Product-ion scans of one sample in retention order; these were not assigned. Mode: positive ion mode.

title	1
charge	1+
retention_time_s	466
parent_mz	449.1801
m/e	norm. int.
227.1075	0.048
241.1242	0.060
251.1073	0.057
253.1238	0.047
255.1023	0.054
265.1240	0.060
269.1176	0.092
279.1020	0.048
283.1337	0.079
293.1541	0.050
297.1129	0.071
297.1490	0.059
311.1285	0.083
311.1645	0.061
315.1237	0.053
325.1438	0.048
329.1390	0.067
339.1233	0.101
339.1606	0.061
343.1543	0.070
353.1757	0.053
357.1339	0.083
371.1483	0.076
371.1890	0.066
389.1594	0.065
399.1387	0.058
417.1495	0.109
449.1835	1.000

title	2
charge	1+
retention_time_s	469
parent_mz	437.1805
m/e	norm. int.
211.1128	0.110
215.1069	0.137
229.1225	0.120
239.1075	0.132
243.1028	0.110
253.1235	0.128
255.1384	0.104
257.1178	0.134
271.1335	0.153
281.1175	0.108
285.1126	0.166
285.1489	0.114
299.1283	0.245
299.1645	0.107
313.1074	0.115
313.1440	0.160
317.1392	0.138
327.1229	0.204
327.1598	0.141
331.1554	0.104
341.1754	0.109
345.1342	0.183
359.1491	0.231
359.1869	0.109
377.1589	0.127
387.1400	0.130
405.1510	0.189
437.1844	1.000

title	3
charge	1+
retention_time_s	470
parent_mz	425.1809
m/e	norm. int.
185.0964	0.324
213.0918	0.465
215.1074	0.314
227.1071	0.578
231.1019	0.412
241.1228	0.488
245.1180	0.492
255.1022	0.485
259.0969	0.327
259.1330	0.400
269.1176	0.406
273.1126	0.698
287.1284	0.699
291.1232	0.310
297.1127	0.333
301.1076	0.460
301.1443	0.430
305.1391	0.426
315.1230	0.642
315.1599	0.335
329.1385	0.316
333.1341	0.525
343.1176	0.328
347.1492	0.569
361.1288	0.330
375.1417	0.402
393.1535	0.499
425.1866	1.000

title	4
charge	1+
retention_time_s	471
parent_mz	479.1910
m/e	norm. int.
173.0965	0.054
211.1123	0.068
239.1069	0.062
253.1235	0.072
255.1391	0.057
267.1035	0.086
267.1374	0.071
281.1176	0.109
281.1541	0.063
295.1328	0.069
299.1287	0.058
309.1121	0.066
309.1490	0.082
313.1435	0.089
323.1278	0.073
327.1233	0.088
327.1596	0.057
341.1386	0.086
355.1548	0.068
369.1328	0.078
369.1705	0.073
383.1915	0.057
387.1419	0.100
401.1559	0.090
419.1698	0.060
429.1478	0.061
447.1624	0.102
479.1888	1.000

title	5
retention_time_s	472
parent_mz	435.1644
m/e	norm. int.
225.1273	0.073
227.1077	0.065
237.1284	0.072
241.1229	0.086
255.1019	0.081
255.1391	0.083
265.1228	0.067
269.1173	0.088
279.1382	0.076
283.0966	0.068
283.1334	0.103
297.1125	0.118
297.1491	0.126
311.1649	0.072
315.1224	0.089
315.1599	0.077
325.1439	0.101
339.1585	0.073
343.1175	0.076
343.1542	0.101
357.1329	0.067
357.1699	0.137
375.1401	0.079
375.1851	0.079
385.1666	0.084
403.1296	0.107
403.1843	0.107
435.1581	1.000

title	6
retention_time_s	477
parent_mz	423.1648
m/e	norm. int.
215.1070	0.150
225.1279	0.174
229.1226	0.132
243.1018	0.188
243.1379	0.130
253.1229	0.161
257.1164	0.215
267.1373	0.164
271.0958	0.162
271.1320	0.182
285.1114	0.184
285.1475	0.265
299.1269	0.145
303.1219	0.144
303.1581	0.132
313.1058	0.159
313.1421	0.249
317.1370	0.171
327.1580	0.192
331.1161	0.165
331.1535	0.205
345.1316	0.144
345.1688	0.217
363.1413	0.148
373.1679	0.198
391.1292	0.132
391.1813	0.165
423.1609	1.000

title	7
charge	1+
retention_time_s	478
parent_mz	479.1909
m/e	norm. int.
147.0807	0.057
185.0966	0.056
229.1219	0.061
239.1073	0.062
253.1225	0.098
267.1387	0.079
281.1172	0.092
281.1533	0.069
295.1335	0.070
299.1283	0.088
309.1124	0.078
313.1439	0.081
323.1276	0.071
323.1649	0.056
327.1223	0.083
327.1594	0.072
341.1389	0.094
341.1757	0.058
355.1548	0.077
359.1499	0.063
369.1306	0.097
369.1706	0.056
383.1914	0.058
387.1408	0.101
401.1566	0.061
419.1716	0.068
447.1619	0.147
479.1884	1.000

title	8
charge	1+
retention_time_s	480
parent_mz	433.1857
m/e	norm. int.
197.0963	0.050
209.1330	0.048
211.1119	0.057
223.1121	0.051
227.1071	0.047
239.1066	0.051
253.1240	0.092
267.1005	0.052
267.1383	0.081
281.1171	0.087
281.1537	0.051
295.1335	0.116
309.1168	0.055
309.1507	0.056
313.1069	0.065
313.1443	0.100
323.1275	0.078
323.1639	0.051
327.1228	0.053
327.1592	0.083
337.1429	0.052
341.1391	0.105
355.1546	0.148
373.1653	0.113
383.1471	0.075
401.1607	0.131
415.1694	0.066
433.1913	1.000

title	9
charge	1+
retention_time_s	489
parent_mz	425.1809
m/e	norm. int.
185.0961	0.248
189.0910	0.221
199.1118	0.239
213.0917	0.284
227.1078	0.465
229.1228	0.255
231.1015	0.321
241.1233	0.270
245.1174	0.379
255.1019	0.441
259.1335	0.304
269.1176	0.245
269.1531	0.251
273.1124	0.416
287.1281	0.450
291.1235	0.225
301.1072	0.277
301.1442	0.266
305.1392	0.309
315.1233	0.560
315.1596	0.325
329.1382	0.250
333.1339	0.466
347.1496	0.424
365.1606	0.318
375.1398	0.252
393.1513	0.454
425.1846	1.000

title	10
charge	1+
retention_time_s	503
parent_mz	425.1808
m/e	norm. int.
203.1069	0.286
213.0917	0.370
227.1073	0.353
231.1021	0.313
241.1237	0.310
245.1176	0.335
255.1024	0.413
259.1332	0.348
269.1175	0.281
269.1523	0.291
273.1129	0.585
287.1281	0.646
287.1640	0.259
297.1489	0.270
301.1073	0.379
301.1442	0.405
305.1391	0.306
315.1228	0.474
315.1594	0.411
319.1553	0.295
329.1717	0.282
333.1339	0.500
347.1494	0.385
347.1865	0.324
365.1597	0.334
375.1850	0.308
393.1506	0.351
425.1841	1.000

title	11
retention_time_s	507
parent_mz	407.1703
m/e	norm. int.
171.1172	0.124
199.1116	0.120
211.1126	0.106
213.0914	0.134
213.1275	0.118
227.1074	0.214
241.1228	0.186
255.1024	0.158
255.1385	0.159
259.1336	0.131
269.1172	0.236
269.1535	0.198
273.1125	0.114
283.1330	0.115
287.1277	0.194
297.1122	0.182
297.1488	0.159
301.1438	0.165
311.1641	0.128
315.1227	0.266
315.1590	0.175
329.1376	0.202
329.1750	0.241
347.1494	0.173
357.1702	0.166
375.1429	0.227
375.1808	0.155
407.1677	1.000

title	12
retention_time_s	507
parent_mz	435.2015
m/e	norm. int.
215.1067	0.162
227.1074	0.164
237.1288	0.196
241.1226	0.241
255.1026	0.161
255.1385	0.244
265.1227	0.226
269.1176	0.235
269.1535	0.215
279.1385	0.225
283.1337	0.309
297.1125	0.205
297.1490	0.327
301.1444	0.172
311.1645	0.186
315.1232	0.164
315.1594	0.248
325.1442	0.308
329.1388	0.155
329.1729	0.182
339.1599	0.182
343.1548	0.307
357.1703	0.238
375.1833	0.223
385.1660	0.231
403.1787	0.360
417.1930	0.167
435.2056	1.000

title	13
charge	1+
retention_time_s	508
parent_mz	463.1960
m/e	norm. int.
209.1335	0.429
241.1228	0.424
251.1092	0.466
265.1229	0.597
269.1179	0.528
269.1517	0.463
279.1385	0.512
283.1332	0.473
293.1173	0.451
297.1125	0.419
297.1492	0.483
307.1327	0.407
311.1282	0.754
325.1437	0.799
329.1391	0.540
339.1225	0.456
339.1602	0.421
343.1542	0.493
353.1382	0.740
357.1695	0.600
367.1911	0.407
371.1457	0.533
371.1929	0.479
385.1608	0.680
385.2078	0.493
403.1750	0.611
413.1517	0.480
431.1689	1.000

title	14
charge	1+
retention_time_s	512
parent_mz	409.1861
m/e	norm. int.
197.0965	0.338
211.1119	0.470
215.1071	0.600
225.1281	0.347
229.1227	0.624
239.1076	0.439
243.1020	0.468
243.1384	0.515
253.1233	0.415
257.1178	0.816
271.0974	0.353
271.1335	0.983
275.1282	0.389
285.1126	0.554
285.1485	0.445
289.1440	0.521
299.1283	0.892
299.1648	0.387
303.1233	0.374
303.1594	0.432
313.1440	0.378
317.1393	1.000
327.1228	0.357
331.1545	0.831
345.1335	0.622
349.1651	0.503
359.1495	0.513
377.1599	0.879

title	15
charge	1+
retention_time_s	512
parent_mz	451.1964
m/e	norm. int.
173.0963	0.432
211.1121	0.494
225.1274	0.507
229.1233	0.393
239.1080	0.509
253.1230	0.737
257.1175	0.498
267.1374	0.462
271.1329	0.635
281.1176	0.702
285.1128	0.459
285.1489	0.583
295.1334	0.515
299.1280	0.698
313.1440	1.000
317.1395	0.402
327.1224	0.586
327.1595	0.506
331.1544	0.518
341.1388	0.839
341.1757	0.477
355.1539	0.404
359.1493	0.926
373.1640	0.584
387.1420	0.482
391.1787	0.529
401.1542	0.472
419.1690	0.682

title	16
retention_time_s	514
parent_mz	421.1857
m/e	norm. int.
199.1121	0.102
223.1131	0.117
227.1076	0.138
229.1226	0.106
237.1284	0.096
241.1229	0.184
255.1025	0.121
255.1387	0.154
265.1248	0.095
269.1179	0.219
269.1536	0.110
283.1336	0.229
287.1281	0.124
297.1127	0.099
297.1494	0.148
301.1442	0.162
311.1281	0.203
311.1647	0.115
315.1230	0.094
315.1597	0.176
325.1436	0.103
329.1388	0.272
343.1544	0.197
343.1910	0.101
361.1651	0.165
371.1468	0.141
389.1577	0.236
421.1890	1.000

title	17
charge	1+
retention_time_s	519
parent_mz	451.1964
m/e	norm. int.
211.1125	0.097
225.1277	0.075
229.1222	0.083
239.1078	0.103
253.1241	0.132
257.1182	0.079
267.1386	0.094
271.1337	0.107
281.1179	0.126
281.1534	0.076
285.1130	0.084
285.1489	0.110
295.1329	0.107
299.1284	0.153
313.1437	0.165
327.1227	0.087
327.1602	0.090
331.1550	0.080
341.1385	0.145
341.1757	0.077
359.1495	0.154
373.1651	0.141
387.1428	0.090
391.1757	0.107
401.1523	0.079
401.2065	0.080
419.1689	0.162
451.2019	1.000

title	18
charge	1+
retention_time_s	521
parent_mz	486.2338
m/e	norm. int.
229.1230	0.369
231.1023	0.342
257.1179	0.500
271.1334	0.579
285.1122	0.502
299.1281	0.751
303.1236	0.495
313.1073	0.359
313.1442	0.411
317.1393	0.691
327.1225	0.546
331.1172	0.351
331.1545	0.750
341.1390	0.357
345.1339	0.811
359.1494	1.000
363.1438	0.392
373.1283	0.428
377.1604	0.920
387.1420	0.595
391.1754	0.548
395.1694	0.353
405.1548	0.708
409.1918	0.512
419.1691	0.781
437.1834	0.951
451.1949	0.444
486.2274	0.593

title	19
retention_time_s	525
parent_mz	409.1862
m/e	norm. int.
183.1165	0.396
187.1117	0.388
197.0961	0.432
211.1125	0.595
215.1068	0.499
229.1227	0.802
239.1074	0.601
243.1025	0.524
243.1385	0.612
253.1233	0.408
257.1176	0.911
257.1530	0.385
271.1332	0.951
275.1282	0.426
285.1125	0.587
285.1486	0.395
289.1437	0.697
299.1285	0.904
299.1645	0.414
303.1592	0.566
313.1440	0.412
317.1389	0.971
331.1544	0.964
345.1328	0.469
349.1648	0.611
359.1483	0.521
377.1578	0.790
409.1919	1.000

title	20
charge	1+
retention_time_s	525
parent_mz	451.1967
m/e	norm. int.
211.1122	0.121
215.1068	0.090
225.1279	0.110
239.1069	0.108
243.1381	0.091
253.1231	0.179
257.1172	0.115
267.1038	0.091
267.1378	0.104
271.1328	0.132
281.1172	0.183
285.1131	0.095
285.1462	0.095
295.1335	0.104
299.1282	0.189
299.1646	0.093
313.1435	0.140
327.1225	0.103
327.1526	0.099
331.1544	0.110
341.1384	0.177
341.1756	0.114
345.1335	0.096
359.1488	0.141
373.1630	0.143
391.1763	0.113
419.1672	0.152
451.2022	1.000

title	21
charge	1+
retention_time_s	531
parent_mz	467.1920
m/e	norm. int.
227.1077	0.187
231.1007	0.152
241.1230	0.212
255.1024	0.205
255.1380	0.159
269.1176	0.187
283.0973	0.150
283.1339	0.200
287.1280	0.196
297.1125	0.222
297.1432	0.233
301.1440	0.210
311.1278	0.190
311.1648	0.151
315.1229	0.269
315.1598	0.196
325.1073	0.148
329.1383	0.228
339.1598	0.174
343.1202	0.189
343.1510	0.167
347.1500	0.179
357.1350	0.192
357.1703	0.256
375.1407	0.201
389.1605	0.148
389.1964	0.146
467.1880	1.000

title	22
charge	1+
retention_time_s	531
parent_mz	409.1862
m/e	norm. int.
157.1016	0.329
173.0963	0.328
183.1168	0.334
187.1120	0.412
197.0959	0.306
211.1122	0.476
215.1068	0.406
229.1225	0.607
239.1074	0.385
243.1018	0.395
243.1384	0.604
253.1226	0.392
257.1178	0.689
271.1333	0.832
275.1282	0.339
285.1127	0.545
285.1491	0.384
289.1440	0.500
299.1285	0.808
299.1638	0.325
303.1599	0.387
317.1387	0.861
331.1545	0.700
345.1338	0.449
349.1654	0.528
359.1477	0.390
377.1576	0.706
409.1909	1.000

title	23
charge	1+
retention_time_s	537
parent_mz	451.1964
m/e	norm. int.
171.1174	0.095
173.0963	0.088
201.0912	0.085
211.1124	0.099
229.1222	0.104
239.1079	0.110
253.1229	0.136
257.1181	0.099
267.1043	0.084
267.1362	0.102
271.1332	0.112
281.1179	0.120
281.1488	0.107
285.1485	0.099
295.1334	0.092
299.1287	0.162
309.1123	0.086
313.1438	0.157
313.1808	0.092
327.1231	0.102
327.1602	0.091
331.1534	0.090
341.1400	0.107
341.1742	0.123
359.1499	0.123
373.1642	0.111
419.1659	0.133
451.1999	1.000

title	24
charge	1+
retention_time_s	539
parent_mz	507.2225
m/e	norm. int.
107.0859	0.070
109.0650	0.064
135.0806	0.062
165.0918	0.064
173.0961	0.086
177.0914	0.084
179.0709	0.063
201.0908	0.064
249.1271	0.063
267.1380	0.062
277.1235	0.070
295.1336	0.085
309.1479	0.091
323.1277	0.088
323.1652	0.061
327.1597	0.069
337.1446	0.099
341.1387	0.095
355.1549	0.107
365.1396	0.066
369.1699	0.092
397.1638	0.093
415.1762	0.079
443.1701	0.087
457.1833	0.081
458.1875	0.080
475.2012	0.150
507.2186	1.000

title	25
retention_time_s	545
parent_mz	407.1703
m/e	norm. int.
173.0960	0.140
213.0916	0.138
213.1280	0.150
227.1066	0.231
241.1224	0.196
255.1024	0.185
255.1388	0.240
269.1177	0.191
269.1537	0.289
273.1486	0.143
283.1335	0.158
287.1283	0.214
287.1647	0.177
297.1130	0.140
297.1490	0.256
301.1440	0.220
311.1648	0.143
315.1226	0.242
315.1596	0.288
329.1384	0.190
329.1754	0.245
333.1708	0.136
347.1557	0.153
347.1850	0.184
357.1704	0.200
375.1396	0.167
375.1845	0.283
407.1678	1.000

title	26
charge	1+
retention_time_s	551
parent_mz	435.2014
m/e	norm. int.
173.0961	0.366
195.1176	0.350
199.1121	0.379
211.1124	0.388
223.1138	0.349
227.1077	0.373
229.1225	0.447
237.1283	0.468
241.1234	0.491
255.1385	0.654
265.1233	0.526
269.1541	0.362
279.1386	0.352
283.1334	0.811
297.1490	0.894
301.1440	0.368
311.1285	0.487
315.1593	0.588
325.1438	0.807
329.1385	0.377
329.1758	0.512
343.1544	1.000
357.1702	0.881
361.1657	0.361
371.1465	0.351
375.1823	0.448
385.1637	0.499
403.1757	0.835

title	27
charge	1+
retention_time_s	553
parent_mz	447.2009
m/e	norm. int.
119.0860	0.046
133.0648	0.074
157.1015	0.042
201.0908	0.041
235.1127	0.041
239.1069	0.042
253.1227	0.049
267.1384	0.072
277.1227	0.048
281.1537	0.062
295.1332	0.085
309.1486	0.085
313.1440	0.042
323.1286	0.042
323.1648	0.041
327.1586	0.067
337.1438	0.096
341.1380	0.043
341.1758	0.041
355.1541	0.079
369.1700	0.087
373.1654	0.041
383.1487	0.042
387.1807	0.055
397.1649	0.053
397.2032	0.042
415.1729	0.115
447.2068	1.000

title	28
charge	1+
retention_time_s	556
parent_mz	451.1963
m/e	norm. int.
201.0901	0.066
211.1127	0.072
229.1234	0.065
239.1082	0.077
253.1235	0.089
257.1176	0.077
267.1020	0.068
271.1331	0.093
281.1171	0.094
281.1530	0.073
285.1122	0.066
285.1486	0.099
299.1281	0.108
299.1648	0.086
313.1438	0.115
313.1800	0.072
327.1231	0.085
327.1599	0.068
331.1544	0.073
341.1404	0.119
341.1704	0.102
359.1477	0.087
359.1869	0.069
373.1603	0.076
373.2075	0.092
391.1730	0.085
419.1623	0.091
451.1941	1.000

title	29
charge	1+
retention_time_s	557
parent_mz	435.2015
m/e	norm. int.
199.1122	0.365
209.1330	0.342
213.0918	0.364
223.1132	0.522
227.1073	0.444
237.1284	0.592
241.1225	0.420
255.1385	0.662
265.1226	0.497
269.1175	0.502
269.1527	0.473
283.0977	0.451
283.1333	0.777
297.1488	1.000
301.1437	0.383
311.1278	0.513
315.1592	0.613
325.1437	0.917
329.1382	0.475
329.1753	0.400
343.1543	0.854
343.1911	0.351
357.1696	0.800
357.2079	0.435
371.1483	0.393
375.1801	0.561
385.1613	0.477
403.1756	0.732

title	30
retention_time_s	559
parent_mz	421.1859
m/e	norm. int.
183.1166	0.109
195.1173	0.106
199.1113	0.100
223.1128	0.133
227.1078	0.123
241.1228	0.193
255.1384	0.154
269.1173	0.219
269.1535	0.171
283.1334	0.246
283.1694	0.118
287.1284	0.107
297.1487	0.131
301.1435	0.176
301.1802	0.109
311.1279	0.169
311.1643	0.177
315.1593	0.142
329.1384	0.224
329.1755	0.190
343.1541	0.156
343.1914	0.172
361.1646	0.146
371.1460	0.134
371.1884	0.120
389.1544	0.205
389.2058	0.134
421.1836	1.000

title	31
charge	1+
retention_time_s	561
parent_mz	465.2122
m/e	norm. int.
149.0965	0.074
157.1014	0.083
215.1066	0.083
225.1279	0.089
227.1072	0.071
241.1232	0.076
243.1026	0.080
253.1225	0.107
257.1181	0.072
267.1385	0.115
271.1330	0.083
281.1219	0.112
281.1538	0.097
285.1490	0.083
295.1334	0.138
299.1283	0.102
313.1443	0.133
323.1284	0.084
327.1603	0.115
341.1396	0.106
345.1710	0.073
355.1542	0.136
373.1653	0.145
387.1783	0.100
405.1931	0.075
415.1682	0.087
433.1831	0.137
465.2094	1.000

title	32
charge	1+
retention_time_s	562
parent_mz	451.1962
m/e	norm. int.
171.1171	0.070
215.1073	0.081
225.1271	0.072
229.1231	0.077
239.1078	0.074
243.1381	0.072
253.1232	0.086
267.1036	0.086
267.1384	0.090
271.1335	0.104
281.1230	0.098
281.1537	0.091
285.1487	0.081
299.1281	0.140
299.1641	0.086
313.1442	0.097
327.1224	0.082
327.1597	0.086
331.1544	0.099
341.1386	0.105
341.1758	0.140
359.1490	0.119
359.1874	0.113
373.2050	0.103
391.1739	0.072
401.2029	0.086
419.1620	0.099
451.1939	1.000

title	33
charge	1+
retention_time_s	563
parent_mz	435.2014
m/e	norm. int.
173.0963	0.074
195.1173	0.071
197.1327	0.070
213.1277	0.072
227.1074	0.073
237.1285	0.088
241.1232	0.094
255.1381	0.118
265.1237	0.097
269.1191	0.072
269.1537	0.104
283.1343	0.127
297.1501	0.163
301.1452	0.103
311.1295	0.104
315.1605	0.137
325.1447	0.152
325.1813	0.095
329.1758	0.094
339.1612	0.075
343.1555	0.205
357.1710	0.178
361.1659	0.077
371.1479	0.081
375.1816	0.103
385.1617	0.103
403.1744	0.194
435.2055	1.000

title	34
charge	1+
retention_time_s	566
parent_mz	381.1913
m/e	norm. int.
157.1012	0.380
159.1171	0.449
173.0963	0.554
183.1171	0.380
187.1121	0.686
201.0916	0.356
201.1278	0.536
211.1126	0.458
215.1069	0.567
225.1278	0.415
229.1228	0.887
243.1387	0.845
247.1328	0.542
257.1182	0.740
257.1540	0.406
261.1490	0.580
271.1334	0.819
275.1286	0.407
285.1483	0.403
289.1439	1.000
299.1284	0.426
303.1594	0.729
307.1545	0.480
317.1387	0.617
321.1700	0.576
331.1543	0.623
349.1666	0.752
381.1938	0.853

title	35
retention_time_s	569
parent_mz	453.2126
m/e	norm. int.
107.0857	0.289
171.1164	0.283
210.1854	0.731
213.1285	0.338
227.1081	0.325
241.1235	0.458
255.1382	0.432
265.1237	0.285
269.1176	0.498
269.1538	0.294
283.1335	0.414
287.1288	0.374
297.1490	0.381
301.1441	0.611
311.1279	0.337
315.1594	0.419
325.1441	0.286
329.1386	0.440
343.1542	0.488
343.1914	0.334
361.1645	0.379
371.1484	0.289
375.1803	0.326
389.1579	0.366
393.1952	0.291
403.1704	0.304
421.1866	0.460
453.2099	1.000

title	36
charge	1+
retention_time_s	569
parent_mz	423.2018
m/e	norm. int.
171.1171	0.418
173.0966	0.355
197.1329	0.369
211.1123	0.505
215.1071	0.413
225.1280	0.512
229.1232	0.458
239.1078	0.365
243.1383	0.649
253.1234	0.665
257.1177	0.432
257.1541	0.489
271.1333	0.823
271.1693	0.365
281.1177	0.454
285.1487	0.828
299.1285	0.603
303.1593	0.541
313.1437	0.936
317.1386	0.377
317.1753	0.434
331.1543	0.855
345.1705	0.552
359.1495	0.477
363.1815	0.447
373.1651	0.386
391.1740	0.626
423.2075	1.000

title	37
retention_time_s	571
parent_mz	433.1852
m/e	norm. int.
107.0860	0.418
239.1069	0.452
253.1229	0.556
267.1383	0.823
281.1205	0.727
281.1493	0.666
285.1483	0.544
295.1332	0.736
295.1697	0.765
299.1282	0.435
309.1490	0.508
313.1439	0.739
313.1802	0.538
323.1275	0.511
323.1644	0.974
327.1593	0.620
337.1794	0.418
341.1387	0.809
341.1758	0.945
355.1537	0.660
355.1917	1.000
369.1703	0.623
373.1612	0.517
373.2045	0.705
383.1884	0.764
401.1494	0.629
401.2024	0.811
415.2145	0.509

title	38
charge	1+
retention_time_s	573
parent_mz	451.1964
m/e	norm. int.
133.1012	0.083
211.1123	0.082
215.1078	0.079
229.1234	0.080
253.1234	0.114
267.1382	0.104
271.1318	0.109
281.1158	0.092
281.1525	0.131
285.1473	0.107
299.1264	0.113
299.1626	0.130
313.1419	0.117
313.1786	0.130
327.1215	0.091
327.1574	0.108
331.1523	0.093
341.1369	0.109
341.1735	0.195
359.1488	0.097
359.1877	0.141
369.1724	0.086
373.2051	0.097
387.1828	0.083
401.2003	0.098
419.1580	0.094
419.2061	0.085
451.1911	1.000

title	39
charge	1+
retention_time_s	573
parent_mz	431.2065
m/e	norm. int.
107.0857	0.397
133.0649	0.884
145.1014	0.398
157.1016	0.463
167.0705	0.427
187.1122	0.402
201.0915	0.396
215.1072	0.407
225.1279	0.457
237.1278	0.440
251.1459	0.566
265.1595	0.448
269.1543	0.434
279.1381	0.625
284.1584	0.662
293.1539	0.609
297.1490	0.506
308.1581	0.432
311.1272	0.423
311.1642	0.602
321.1488	0.529
325.1436	0.426
339.1595	0.846
353.1754	1.000
357.1703	0.480
371.1877	0.810
399.1849	0.585
413.1939	0.446

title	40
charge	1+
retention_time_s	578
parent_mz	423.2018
m/e	norm. int.
107.0856	0.290
121.1011	0.241
157.1015	0.235
173.0963	0.245
183.1172	0.321
211.1125	0.388
215.1073	0.306
225.1279	0.376
229.1225	0.348
239.1078	0.306
243.1387	0.385
253.1230	0.396
257.1541	0.281
271.1333	0.500
281.1179	0.307
285.1487	0.528
299.1282	0.436
299.1649	0.267
303.1595	0.331
313.1438	0.391
331.1544	0.628
341.1385	0.262
345.1695	0.323
359.1475	0.310
363.1812	0.300
373.1621	0.230
391.1731	0.430
423.2061	1.000

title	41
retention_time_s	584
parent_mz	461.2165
m/e	norm. int.
91.0545	0.055
105.0701	0.042
107.0856	0.047
119.0858	0.097
121.1015	0.040
171.1171	0.045
197.1329	0.043
227.1073	0.044
267.1394	0.039
281.1172	0.043
281.1542	0.060
291.1373	0.041
295.1333	0.048
295.1690	0.040
309.1489	0.063
323.1649	0.070
337.1439	0.042
341.1758	0.050
351.1582	0.081
355.1914	0.045
369.1700	0.104
383.1838	0.058
387.1809	0.038
397.1659	0.042
401.1971	0.060
411.1788	0.045
429.1909	0.098
461.2227	1.000

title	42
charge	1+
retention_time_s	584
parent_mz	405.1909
m/e	norm. int.
119.0858	0.070
183.1172	0.080
197.1325	0.085
211.1123	0.090
225.1286	0.117
239.1438	0.092
243.1386	0.080
253.1231	0.135
267.1382	0.137
271.1329	0.080
285.1485	0.131
285.1848	0.076
295.1331	0.100
295.1694	0.081
299.1273	0.070
299.1639	0.090
313.1434	0.188
313.1798	0.104
327.1590	0.119
327.1953	0.098
331.1861	0.067
341.1382	0.078
345.1693	0.138
345.2068	0.068
355.1921	0.077
373.1626	0.139
373.2060	0.104
405.1884	1.000

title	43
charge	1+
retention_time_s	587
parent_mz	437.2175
m/e	norm. int.
107.0858	0.194
157.1008	0.186
171.1176	0.222
199.1112	0.196
225.1279	0.311
229.1232	0.226
239.1438	0.286
243.1387	0.225
253.1234	0.215
257.1543	0.311
267.1381	0.370
271.1337	0.284
285.1485	0.323
295.1340	0.293
299.1285	0.183
299.1645	0.397
313.1445	0.319
317.1746	0.263
327.1595	0.472
331.1554	0.193
345.1698	0.440
355.1546	0.220
359.1859	0.221
373.1655	0.326
377.2001	0.208
387.1768	0.238
405.1911	0.322
437.2122	1.000

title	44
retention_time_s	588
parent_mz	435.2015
m/e	norm. int.
157.1013	0.090
171.1170	0.093
223.1139	0.103
237.1293	0.097
241.1233	0.096
255.1395	0.134
265.1230	0.114
269.1203	0.104
269.1525	0.109
283.1328	0.150
287.1640	0.091
297.1485	0.172
297.1849	0.108
301.1435	0.088
311.1274	0.137
315.1589	0.110
325.1505	0.115
325.1763	0.126
329.1745	0.113
343.1538	0.196
343.1912	0.094
357.1703	0.123
357.2076	0.114
371.1888	0.093
375.1776	0.091
385.2050	0.094
403.1703	0.137
435.1981	1.000

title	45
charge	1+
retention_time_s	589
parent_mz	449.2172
m/e	norm. int.
119.0857	0.081
133.1012	0.078
173.0967	0.066
185.1329	0.071
209.1331	0.078
251.1452	0.099
255.1385	0.094
265.1239	0.079
269.1530	0.090
279.1385	0.109
283.1338	0.073
283.1689	0.088
297.1490	0.126
301.1432	0.070
307.1336	0.098
311.1645	0.143
315.1593	0.078
325.1440	0.097
339.1596	0.122
339.1968	0.077
357.1708	0.147
357.2079	0.072
371.1862	0.119
385.1635	0.092
389.1938	0.083
399.1750	0.076
417.1890	0.180
449.2216	1.000

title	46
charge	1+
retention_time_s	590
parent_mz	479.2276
m/e	norm. int.
107.0858	0.064
109.0652	0.051
119.0858	0.066
121.1013	0.060
133.1015	0.053
135.0804	0.057
157.1014	0.052
161.0960	0.054
189.0912	0.064
199.1123	0.051
203.1066	0.062
211.1119	0.070
225.0918	0.054
229.1226	0.054
267.1383	0.086
281.1538	0.081
285.1487	0.054
295.1331	0.059
309.1487	0.087
309.1858	0.051
327.1592	0.104
337.1435	0.062
341.1748	0.066
369.1687	0.071
387.1802	0.068
419.2054	0.053
447.1992	0.111
479.2229	1.000

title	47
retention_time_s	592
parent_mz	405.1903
m/e	norm. int.
197.1326	0.083
211.1486	0.084
225.1284	0.125
239.1428	0.093
243.1386	0.090
253.1232	0.125
267.1372	0.147
267.1733	0.081
271.1328	0.090
271.1670	0.077
281.1531	0.074
285.1480	0.108
295.1689	0.106
299.1635	0.093
313.1428	0.204
313.1803	0.120
327.1587	0.115
327.1952	0.110
331.1529	0.080
331.1897	0.089
341.1374	0.082
345.1687	0.112
345.2067	0.085
355.1902	0.131
373.1617	0.125
373.2058	0.133
387.2207	0.080
405.1870	1.000

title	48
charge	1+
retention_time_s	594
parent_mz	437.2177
m/e	norm. int.
119.0858	0.270
121.1013	0.254
161.0961	0.242
171.1170	0.242
187.1121	0.247
203.1072	0.232
215.1074	0.233
225.1286	0.365
229.1221	0.230
239.1429	0.333
243.1388	0.309
253.1234	0.303
257.1535	0.350
267.1385	0.416
271.1330	0.326
285.1490	0.531
295.1334	0.350
299.1653	0.355
313.1440	0.463
317.1755	0.261
327.1595	0.482
331.1550	0.270
345.1704	0.548
373.1635	0.366
377.1987	0.232
387.1805	0.304
405.1913	0.452
437.2114	1.000

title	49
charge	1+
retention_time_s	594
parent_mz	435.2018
m/e	norm. int.
107.0857	0.102
157.1015	0.087
171.1167	0.099
173.0965	0.087
195.1170	0.091
213.1286	0.087
255.1384	0.138
265.1229	0.092
269.1535	0.148
283.1328	0.151
283.1694	0.141
297.1487	0.145
297.1849	0.117
301.1437	0.090
311.1272	0.103
311.1639	0.115
315.1586	0.107
325.1489	0.131
325.1739	0.121
329.1751	0.102
343.1568	0.146
343.1909	0.130
357.2086	0.112
371.1859	0.089
385.2064	0.091
403.1643	0.099
403.2205	0.140
435.1977	1.000

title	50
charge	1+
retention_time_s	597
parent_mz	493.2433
m/e	norm. int.
105.0701	0.081
107.0857	0.126
119.0856	0.125
135.0808	0.194
145.1018	0.081
157.1013	0.079
173.0963	0.093
191.1070	0.077
199.1120	0.089
215.1068	0.074
229.1229	0.079
255.1390	0.079
267.1384	0.087
281.1544	0.101
295.1692	0.074
309.1490	0.108
323.1642	0.114
341.1758	0.084
351.1590	0.090
355.1916	0.120
369.1684	0.120
383.1854	0.082
383.2235	0.083
401.1982	0.089
433.2238	0.078
443.2075	0.103
461.2158	0.093
493.2397	1.000

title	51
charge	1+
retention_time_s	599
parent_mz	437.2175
m/e	norm. int.
107.0858	0.159
119.0854	0.164
121.1010	0.187
133.1016	0.191
159.1175	0.152
197.1326	0.177
211.1136	0.165
225.1284	0.267
229.1224	0.174
243.1393	0.200
253.1238	0.189
257.1534	0.200
267.1384	0.223
271.1360	0.169
271.1693	0.154
285.1491	0.363
295.1329	0.168
299.1638	0.187
313.1444	0.283
317.1755	0.247
327.1593	0.328
331.1546	0.178
345.1707	0.420
355.1543	0.197
359.1851	0.217
373.1642	0.221
405.1852	0.266
437.2112	1.000

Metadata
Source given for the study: environmental samples
Acquired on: Q Exactive
Material: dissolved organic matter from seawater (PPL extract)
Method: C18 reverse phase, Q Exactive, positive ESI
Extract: solid phase extraction (PPL), methanol
Setting: Station M
Project: Lab ETNP 2017 and 2018
MassIVE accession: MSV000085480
